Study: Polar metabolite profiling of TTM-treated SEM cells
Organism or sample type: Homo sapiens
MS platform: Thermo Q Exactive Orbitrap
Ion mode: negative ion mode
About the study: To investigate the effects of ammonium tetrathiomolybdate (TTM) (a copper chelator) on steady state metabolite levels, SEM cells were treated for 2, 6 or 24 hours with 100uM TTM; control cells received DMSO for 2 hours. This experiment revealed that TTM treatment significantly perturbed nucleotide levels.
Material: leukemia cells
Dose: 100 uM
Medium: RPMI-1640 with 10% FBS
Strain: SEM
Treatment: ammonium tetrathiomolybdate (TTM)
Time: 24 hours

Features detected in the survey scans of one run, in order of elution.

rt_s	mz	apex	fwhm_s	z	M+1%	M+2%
566	224.020	4.2e5	44	-	-	-
566	343.067	4.2e5	52	-	-	-
566	362.072	3.5e5	67	-	-	-
566	420.095	3.5e5	13	-	-	-
566	260.077	3.2e5	34	-	-	-
566	183.012	3.1e5	13	-	-	-
566	357.066	2.9e5	6	-	-	-
566	315.072	2.4e5	17	-	-	-
567	449.074	2.2e6	14	1	16	-
567	317.051	2.2e6	22	1	13	-
567	299.040	1.5e6	24	-	-	-
567	273.061	1.4e6	21	-	-	-
567	291.072	9.8e5	31	-	-	-
567	301.056	8.1e5	73	-	-	-
567	381.067	6.5e5	25	-	-	-
567	185.986	6.3e5	15	-	-	-
567	389.072	6.3e5	70	-	-	-
567	419.083	6.1e5	73	-	-	-
567	241.035	5.8e5	44	-	-	-
567	283.045	5.2e5	37	-	-	-
567	222.004	5.1e5	19	-	-	-
567	313.056	4.5e5	76	-	-	-
567	344.062	4.4e5	21	-	-	-
567	382.107	4.3e5	15	-	-	-
567	325.020	3.9e5	24	-	-	-
567	371.062	3.9e5	67	-	-	-
567	479.084	3.8e5	29	-	-	-
567	215.056	3.6e5	57	-	-	-
567	109.029	3.3e5	91	-	-	-
567	372.075	3.3e5	9	-	-	-
567	268.046	3.3e5	60	-	-	-
567	348.074	3.2e5	16	-	-	-
567	427.109	3.1e5	15	-	-	-
567	379.062	3.0e5	9	-	-	-
567	395.062	3.0e5	7	-	-	-
567	118.004	2.4e5	16	-	-	-
569	377.072	1.9e6	61	1	16	-
569	309.046	1.6e6	29	-	-	-
569	168.030	1.1e6	48	-	-	-
569	288.072	6.4e5	66	-	-	-
569	318.082	6.2e5	45	-	-	-
569	387.057	5.3e5	74	-	-	-
569	124.004	5.2e5	35	-	-	-
569	178.014	4.0e5	22	-	-	-
569	420.114	3.9e5	31	-	-	-
569	296.041	3.8e5	24	-	-	-
569	240.998	3.1e5	10	-	-	-
569	310.056	2.9e5	21	-	-	-
569	216.098	2.7e5	9	-	-	-
569	252.035	2.6e5	20	-	-	-
570	384.057	1.6e6	16	1	20	-
570	356.062	1.3e6	21	-	-	-
570	391.088	9.8e5	23	-	-	-
570	282.061	6.0e5	16	-	-	-
570	216.051	5.7e5	32	-	-	-
570	448.077	5.1e5	12	-	-	-
570	421.099	4.9e5	32	-	-	-
570	235.036	4.9e5	20	-	-	-
570	408.114	4.2e5	39	-	-	-
570	376.088	4.1e5	28	-	-	-
570	253.035	4.0e5	58	-	-	-
570	369.046	3.7e5	15	-	-	-
570	370.078	3.4e5	61	-	-	-
570	447.077	3.4e5	62	-	-	-
570	325.067	3.2e5	39	-	-	-
570	336.093	3.1e5	35	-	-	-
570	312.072	3.0e5	15	-	-	-
570	418.099	2.9e5	8	-	-	-
570	342.083	2.6e5	9	-	-	-
570	248.041	2.1e5	7	-	-	-
571	347.062	3.4e6	20	1	13	-
571	214.048	3.2e6	12	-	-	-
571	74.025	2.6e6	18	-	-	-
571	152.059	2.6e6	12	-	-	-
571	102.056	2.3e6	14	-	-	-
571	337.077	1.7e6	32	-	-	-
571	271.045	1.3e6	20	-	-	-
571	292.067	1.1e6	25	-	-	-
571	361.077	1.1e6	18	-	-	-
571	153.019	1.0e6	67	-	-	-
571	240.051	1.0e6	18	-	-	-
571	314.051	1.0e6	20	-	-	-
571	348.093	9.7e5	27	-	-	-
571	173.009	9.7e5	18	-	-	-
571	249.061	9.4e5	58	-	-	-
571	315.081	8.4e5	9	-	-	-
571	234.025	7.8e5	15	-	-	-
571	395.083	7.8e5	70	-	-	-
571	254.066	6.6e5	13	-	-	-
571	139.040	6.4e5	39	-	-	-
571	444.078	4.8e5	20	-	-	-
571	328.067	4.6e5	62	-	-	-
571	202.011	4.2e5	21	-	-	-
571	358.078	4.1e5	68	-	-	-
571	223.024	4.0e5	43	-	-	-
571	158.046	4.0e5	50	-	-	-
571	208.025	3.3e5	12	-	-	-
571	373.077	3.2e5	66	-	-	-
572	381.104	2.2e6	25	-	-	-
572	367.088	1.2e6	45	-	-	-
